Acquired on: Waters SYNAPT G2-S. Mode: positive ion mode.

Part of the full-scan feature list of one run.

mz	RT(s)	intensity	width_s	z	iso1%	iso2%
712.028	7	9.8e2	2	-	-	-
713.028	10	1.5e3	10	-	-	-
713.028	19	1.7e3	13	-	-	-
605.034	21	1.1e3	2	-	-	-
712.028	21	1.1e3	1	-	-	-
658.031	22	7.6e2	5	-	-	-
712.032	22	1.0e3	1	-	-	-
552.031	24	9.7e2	2	1	45	-
609.025	24	8.1e2	9	-	-	-
714.027	25	9.1e2	4	-	-	-
716.029	29	7.8e2	2	-	-	-
712.029	32	9.4e2	5	-	-	-
715.026	32	1.4e3	15	-	-	-
495.037	34	9.3e2	19	-	-	-
442.037	34	8.4e2	9	-	-	-
712.029	35	1.1e3	5	-	-	-
715.025	37	1.1e3	5	-	-	-
552.031	40	8.9e2	7	-	-	-
503.025	40	9.2e2	2	-	-	-
714.023	43	1.1e3	1	-	-	-
442.037	43	8.1e2	15	-	-	-
715.025	44	1.3e3	9	-	-	-
713.024	46	1.4e3	2	-	-	-
714.027	46	1.1e3	7	-	-	-
660.027	48	8.5e2	5	-	-	-
603.033	50	7.5e2	2	-	-	-
715.025	51	1.2e3	14	-	-	-
609.025	51	7.6e2	14	1	27	-
554.027	52	9.3e2	5	-	-	-
606.029	53	9.1e2	3	-	-	-
713.028	57	1.7e3	16	-	-	-
552.031	58	9.4e2	10	-	-	-
607.028	59	1.3e3	31	1	45	-
391.033	59	7.6e2	8	-	-	-
712.030	60	1.2e3	4	-	-	-
715.023	66	7.8e2	1	-	-	-
607.027	66	1.4e3	3	1	27	-
715.025	66	1.3e3	13	-	-	-
442.036	66	8.0e2	5	-	-	-
714.025	66	1.0e3	9	-	-	-
345.069	68	1.8e3	3	1	15	-
711.031	69	1.2e3	24	-	-	-
338.032	70	8.5e2	5	-	-	-
345.071	70	8.3e2	1	-	-	-
609.024	73	8.2e2	4	-	-	-
605.031	74	1.2e3	5	-	-	-
713.028	75	1.7e3	19	-	-	-
552.031	79	1.0e3	5	-	-	-
554.027	80	8.6e2	4	-	-	-
714.026	83	1.0e3	2	-	-	-
660.027	84	8.7e2	5	-	-	-
338.034	85	8.4e2	2	-	-	-
391.033	85	7.6e2	2	-	-	-
393.029	86	8.8e2	2	-	-	-
442.036	87	8.0e2	12	-	-	-
445.032	87	8.0e2	5	-	-	-
503.024	87	1.2e3	38	-	-	-
660.029	88	8.0e2	7	-	-	-
340.029	89	8.7e2	2	-	-	-
714.023	91	1.3e3	1	-	-	-
603.034	92	8.6e2	3	-	-	-
713.028	96	1.6e3	13	-	-	-
714.026	96	1.2e3	2	-	-	-
609.025	96	7.8e2	10	-	-	-
606.030	98	7.9e2	12	-	-	-
605.031	99	1.2e3	26	-	-	-
712.035	99	1.2e3	1	-	-	-
338.032	104	8.9e2	29	-	-	-
715.025	106	1.3e3	18	-	-	-
716.022	112	8.4e2	2	-	-	-
495.036	113	9.2e2	8	-	-	-
711.037	116	8.5e2	2	-	-	-
552.033	117	8.0e2	3	-	-	-
715.025	118	1.4e3	7	-	-	-
495.037	118	7.8e2	12	-	-	-
713.028	118	1.8e3	73	-	-	-
609.026	119	8.5e2	4	-	-	-
712.029	121	1.2e3	6	-	-	-
711.035	122	9.5e2	2	-	-	-
442.036	126	1.0e3	5	-	-	-
607.028	126	1.3e3	8	-	-	-
711.031	126	1.2e3	25	-	-	-
712.032	128	9.2e2	3	-	-	-
660.028	129	7.7e2	4	-	-	-
715.028	130	1.0e3	2	-	-	-
607.034	130	8.6e2	1	-	-	-
606.029	130	7.6e2	8	-	-	-
606.031	140	8.0e2	2	-	-	-
495.037	141	8.3e2	7	-	-	-
714.026	141	1.2e3	18	-	-	-
503.024	143	1.1e3	39	1	13	-
603.035	145	8.3e2	8	-	-	-
660.028	148	8.8e2	16	-	-	-
552.031	149	8.5e2	10	-	-	-
605.031	149	1.5e3	18	-	-	-
712.031	152	1.4e3	7	-	-	-
552.033	154	9.3e2	1	-	-	-
603.035	154	8.6e2	5	-	-	-
554.027	155	8.3e2	7	-	-	-
711.031	156	1.1e3	4	-	-	-
609.024	157	7.9e2	5	-	-	-
391.033	158	8.1e2	2	-	-	-
606.029	163	8.6e2	4	-	-	-
495.039	163	7.8e2	2	-	-	-
554.029	164	8.7e2	8	-	-	-
605.032	164	1.4e3	6	-	-	-
711.037	168	8.4e2	1	-	-	-
552.031	169	8.6e2	7	-	-	-
606.024	169	7.7e2	4	-	-	-
605.035	170	1.1e3	2	-	-	-
503.025	174	1.1e3	39	-	-	-
660.028	175	7.9e2	1	-	-	-
340.030	176	8.8e2	6	-	-	-
715.025	178	1.4e3	8	-	-	-
338.033	178	9.0e2	4	-	-	-
711.031	180	1.3e3	38	-	-	-
606.029	180	8.3e2	2	-	-	-
658.032	180	8.2e2	5	-	-	-
714.028	188	1.0e3	7	-	-	-
603.033	188	7.8e2	4	-	-	-
495.037	191	7.7e2	11	-	-	-
660.028	193	7.9e2	8	-	-	-
445.030	197	7.7e2	1	-	-	-
609.025	201	8.1e2	5	-	-	-
604.033	202	7.7e2	1	-	-	-
340.029	203	8.8e2	6	-	-	-
495.037	204	8.2e2	11	-	-	-
393.030	205	8.2e2	1	-	-	-
712.030	205	1.1e3	7	-	-	-
715.026	207	1.3e3	10	-	-	-
609.025	207	8.1e2	20	-	-	-
712.034	208	1.2e3	3	-	-	-
714.026	209	1.6e3	3	-	-	-
552.031	209	7.7e2	6	-	-	-
603.034	209	8.1e2	6	-	-	-
711.032	210	1.2e3	7	1	63	-
717.023	211	7.8e2	2	-	-	-
712.030	216	9.8e2	7	-	-	-
715.026	219	1.4e3	12	-	-	-
660.028	220	8.0e2	4	-	-	-
714.028	226	1.1e3	7	-	-	-
605.031	227	1.3e3	13	-	-	-
660.033	228	8.1e2	2	-	-	-
552.031	229	1.0e3	10	-	-	-
554.027	232	8.1e2	4	-	-	-
503.024	233	1.1e3	8	-	-	-
603.035	234	7.8e2	11	-	-	-
340.030	235	8.1e2	16	-	-	-
715.026	240	1.4e3	13	-	-	-
712.029	240	1.1e3	6	-	-	-
450.024	241	7.6e2	7	-	-	-
552.032	241	8.6e2	6	-	-	-
391.033	241	7.7e2	21	-	-	-
711.032	243	1.3e3	17	-	-	-
607.028	247	1.4e3	31	1	41	-
712.030	247	1.3e3	7	-	-	-
660.028	248	8.2e2	3	-	-	-
605.031	249	1.3e3	12	-	-	-
712.030	249	9.8e2	6	-	-	-
713.029	252	1.8e3	69	-	-	-
717.021	254	8.0e2	4	-	-	-
338.033	256	8.6e2	15	-	-	-
495.036	258	8.3e2	2	-	-	-
391.034	259	7.6e2	6	-	-	-
609.025	260	9.1e2	3	-	-	-
660.029	260	7.6e2	5	1	14	-
554.028	269	7.7e2	26	-	-	-
552.031	273	1.1e3	8	-	-	-
660.029	273	7.6e2	4	1	29	-
712.030	275	1.2e3	10	-	-	-
609.024	276	9.4e2	2	-	-	-
711.035	279	9.2e2	2	-	-	-
715.026	280	1.5e3	14	-	-	-
495.037	284	7.6e2	5	-	-	-
714.025	285	1.1e3	3	-	-	-
338.031	292	8.7e2	3	-	-	-
660.029	293	8.2e2	17	-	-	-
658.034	296	7.7e2	2	-	-	-
609.025	296	7.6e2	6	-	-	-
503.025	297	1.1e3	52	-	-	-
554.028	297	7.6e2	5	-	-	-
658.031	299	8.6e2	4	-	-	-
712.030	299	1.2e3	6	-	-	-
552.031	299	8.7e2	6	-	-	-
495.037	300	8.2e2	3	-	-	-
711.032	302	1.3e3	9	-	-	-
712.029	306	9.4e2	2	-	-	-
712.030	316	1.1e3	8	-	-	-
714.026	316	1.2e3	6	-	-	-
714.032	318	9.1e2	3	-	-	-
495.037	318	8.1e2	13	-	-	-
713.033	318	1.2e3	1	-	-	-
609.026	319	7.6e2	2	-	-	-
712.031	322	1.1e3	5	-	-	-
715.026	324	1.5e3	4	-	-	-
714.027	327	1.1e3	4	-	-	-
715.026	332	1.2e3	10	-	-	-
393.030	332	7.8e2	21	-	-	-
552.031	332	8.5e2	13	-	-	-
715.029	336	8.3e2	2	-	-	-
712.030	337	1.0e3	3	-	-	-
552.031	337	8.0e2	8	-	-	-
554.028	337	7.5e2	4	-	-	-
717.027	339	8.6e2	1	-	-	-
712.036	347	8.3e2	2	-	-	-
714.028	350	1.1e3	10	-	-	-
554.028	352	7.7e2	4	-	-	-
552.031	355	1.1e3	4	-	-	-
442.036	357	7.6e2	4	-	-	-
713.023	358	1.3e3	2	-	-	-
711.031	360	1.1e3	21	-	-	-
495.036	361	7.8e2	3	-	-	-
660.028	364	8.3e2	13	-	-	-
609.025	365	8.4e2	4	-	-	-
711.034	368	9.7e2	3	-	-	-
713.032	370	1.2e3	3	-	-	-
714.023	372	1.1e3	1	-	-	-
495.037	374	9.3e2	15	-	-	-
442.036	375	7.8e2	9	-	-	-
712.031	376	1.1e3	5	-	-	-
715.026	384	1.4e3	24	-	-	-
554.028	384	8.3e2	3	-	-	-
450.024	384	7.8e2	7	-	-	-
714.027	385	1.2e3	4	-	-	-
495.036	385	7.8e2	16	-	-	-
503.025	390	1.2e3	23	-	-	-
552.034	390	8.8e2	2	-	-	-
712.035	394	9.0e2	4	-	-	-
503.026	394	8.8e2	3	-	-	-
711.031	395	1.1e3	11	-	-	-
715.031	397	1.1e3	1	-	-	-
338.033	397	9.8e2	9	-	-	-
609.026	402	8.3e2	6	-	-	-
605.032	404	1.3e3	6	-	-	-
714.032	405	7.9e2	2	-	-	-
711.031	408	1.1e3	15	-	-	-
552.031	410	1.0e3	8	-	-	-
607.029	410	1.3e3	35	-	-	-
606.032	412	8.2e2	1	-	-	-
501.030	412	1.8e3	2	-	-	-
445.031	416	7.7e2	2	-	-	-
609.025	417	7.6e2	8	-	-	-
660.029	417	7.9e2	6	-	-	-
442.037	417	8.0e2	3	-	-	-
711.032	417	1.2e3	2	-	-	-
554.029	424	7.8e2	2	-	-	-
711.032	427	9.7e2	3	-	-	-
340.031	430	7.9e2	2	-	-	-
607.025	433	8.1e2	1	-	-	-
605.034	438	1.0e3	6	-	-	-
391.034	439	8.0e2	5	-	-	-
552.030	439	8.4e2	4	-	-	-
607.029	441	1.3e3	11	-	-	-
712.030	441	1.0e3	8	-	-	-
714.027	443	1.1e3	6	-	-	-
495.036	443	8.4e2	5	-	-	-
606.029	445	8.4e2	5	-	-	-
714.027	452	9.5e2	5	-	-	-
660.028	453	8.4e2	9	-	-	-
609.024	453	8.7e2	1	-	-	-
442.037	453	8.5e2	3	-	-	-
711.032	453	1.2e3	14	-	-	-
495.037	455	7.8e2	4	-	-	-
609.026	457	8.0e2	9	-	-	-
503.025	457	1.1e3	9	-	-	-
658.031	458	7.8e2	4	-	-	-
714.027	458	1.0e3	9	-	-	-
715.024	459	1.2e3	12	-	-	-
607.033	460	9.4e2	2	1	34	-
713.028	463	1.7e3	5	-	-	-
391.033	476	7.7e2	3	-	-	-
503.025	477	1.4e3	4	-	-	-
714.025	479	8.8e2	2	-	-	-
715.026	481	1.3e3	22	-	-	-
712.030	481	9.4e2	20	-	-	-
393.029	482	9.1e2	3	-	-	-
713.029	484	1.5e3	27	-	-	-
442.037	485	1.0e3	4	-	-	-
554.028	486	7.9e2	8	1	28	-
495.037	489	1.1e3	3	-	-	-
340.029	489	7.6e2	7	-	-	-
607.034	490	9.5e2	1	-	-	-
715.020	491	7.7e2	3	-	-	-
714.026	493	9.1e2	5	-	-	-
660.030	493	7.8e2	7	-	-	-
711.032	496	9.6e2	10	-	-	-
554.029	498	8.0e2	5	-	-	-
607.029	498	1.1e3	16	-	-	-
448.028	499	1.7e3	28	-	-	-
338.033	500	8.5e2	18	-	-	-
714.027	502	9.6e2	5	-	-	-
445.032	503	8.2e2	5	-	-	-
554.029	504	8.5e2	3	-	-	-
609.026	508	9.2e2	8	-	-	-
711.032	508	1.1e3	11	-	-	-
712.030	508	9.9e2	18	-	-	-
607.028	509	1.2e3	8	-	-	-
442.037	509	8.7e2	15	-	-	-
660.029	510	7.6e2	3	-	-	-
393.030	511	8.5e2	5	-	-	-
338.033	512	8.0e2	5	-	-	-
714.030	512	9.8e2	2	-	-	-
497.034	513	2.5e3	104	1	15	-
715.030	517	8.0e2	6	-	-	-
552.031	521	7.6e2	7	-	-	-
554.028	521	7.9e2	12	-	-	-
605.032	522	1.2e3	23	-	-	-
660.029	523	8.0e2	7	-	-	-
711.032	524	1.1e3	2	-	-	-
495.038	525	1.0e3	3	-	-	-
712.030	527	9.9e2	12	-	-	-
715.019	530	8.0e2	1	-	-	-
495.037	531	7.7e2	16	-	-	-
609.024	533	8.7e2	5	1	13	49
393.030	534	7.6e2	2	-	-	-
605.032	534	1.2e3	6	-	-	-
503.025	536	1.3e3	20	-	-	-
711.032	536	1.2e3	20	-	-	-
713.029	539	1.6e3	16	-	-	-
660.028	546	7.8e2	5	-	-	-
714.027	551	1.0e3	6	-	-	-
495.038	551	8.0e2	7	-	-	-
340.030	552	8.3e2	4	-	-	-
715.026	556	1.2e3	2	-	-	-
712.030	556	8.4e2	5	-	-	-
503.025	560	1.3e3	19	-	-	-
446.031	561	2.7e3	129	-	-	-
714.030	562	8.3e2	3	-	-	-
609.026	562	7.9e2	5	-	-	-
605.032	562	1.4e3	6	-	-	-
554.029	563	7.6e2	3	-	-	-
391.036	563	8.0e2	1	-	-	-
448.028	565	1.6e3	69	-	-	-
495.039	566	7.7e2	8	-	-	-
713.033	566	1.1e3	4	-	-	-
495.040	574	8.6e2	2	-	-	-
554.028	574	8.1e2	3	-	-	-
712.030	574	8.9e2	4	-	-	-
552.036	576	8.1e2	1	-	-	-
715.025	578	1.1e3	9	-	-	-
338.033	581	1.0e3	7	-	-	-
714.026	582	1.1e3	2	-	-	-
552.031	582	9.3e2	5	1	31	-
711.033	588	1.1e3	5	-	-	-
660.029	589	8.0e2	5	-	-	-
713.030	591	1.3e3	12	-	-	-
605.032	592	1.0e3	21	-	-	-
712.030	599	8.2e2	4	-	-	-
712.031	603	8.6e2	1	-	-	-
338.033	608	8.6e2	8	-	-	-
712.030	608	9.3e2	7	-	-	-
442.036	611	7.8e2	3	1	26	-
607.029	611	1.2e3	15	-	-	-
393.030	611	8.0e2	5	-	-	-
660.029	612	8.0e2	3	-	-	-
711.032	613	9.8e2	6	1	39	-
658.031	614	7.7e2	1	-	-	-
605.032	614	1.2e3	18	-	-	-
495.037	614	7.6e2	10	-	-	-
713.032	615	9.9e2	2	-	-	-
714.027	617	9.8e2	5	-	-	-
495.041	635	7.9e2	2	-	-	-
715.031	636	8.7e2	1	-	-	-
607.032	636	7.5e2	1	-	-	-
338.033	639	8.3e2	3	-	-	-
552.031	639	7.5e2	5	-	-	-
607.028	640	1.3e3	15	-	-	-
712.030	640	1.0e3	3	-	-	-
714.028	642	9.6e2	11	-	-	-
442.037	650	9.1e2	7	-	-	-
495.037	651	8.9e2	18	-	-	-
711.033	651	9.9e2	10	-	-	-
714.027	654	8.1e2	6	-	-	-
713.029	655	1.6e3	17	-	-	-
450.025	661	7.6e2	3	-	-	-
442.037	662	8.5e2	8	-	-	-
607.029	663	1.1e3	12	-	-	-
712.029	664	8.2e2	7	-	-	-
715.026	665	9.1e2	9	-	-	-
495.038	665	8.2e2	8	-	-	-
711.033	665	9.6e2	11	-	-	-
712.031	669	8.1e2	5	-	-	-
605.032	669	1.1e3	10	-	-	-
660.029	671	8.0e2	5	-	-	-
714.026	677	9.7e2	1	-	-	-
713.029	678	1.0e3	3	-	-	-
715.027	678	8.8e2	10	-	-	-
660.031	679	1.0e3	4	-	-	-
495.037	679	8.3e2	11	-	-	-
340.030	679	7.6e2	2	-	-	-
338.033	680	1.1e3	3	-	-	-
607.029	681	1.2e3	16	-	-	-
503.025	682	9.6e2	34	-	-	-
715.026	683	9.4e2	4	-	-	-
713.034	684	1.0e3	2	-	-	-
552.031	684	7.9e2	4	-	-	-
712.031	688	7.5e2	1	-	-	-
391.033	688	7.6e2	4	-	-	-
715.027	689	9.5e2	6	-	-	-
658.033	690	7.6e2	3	-	-	-
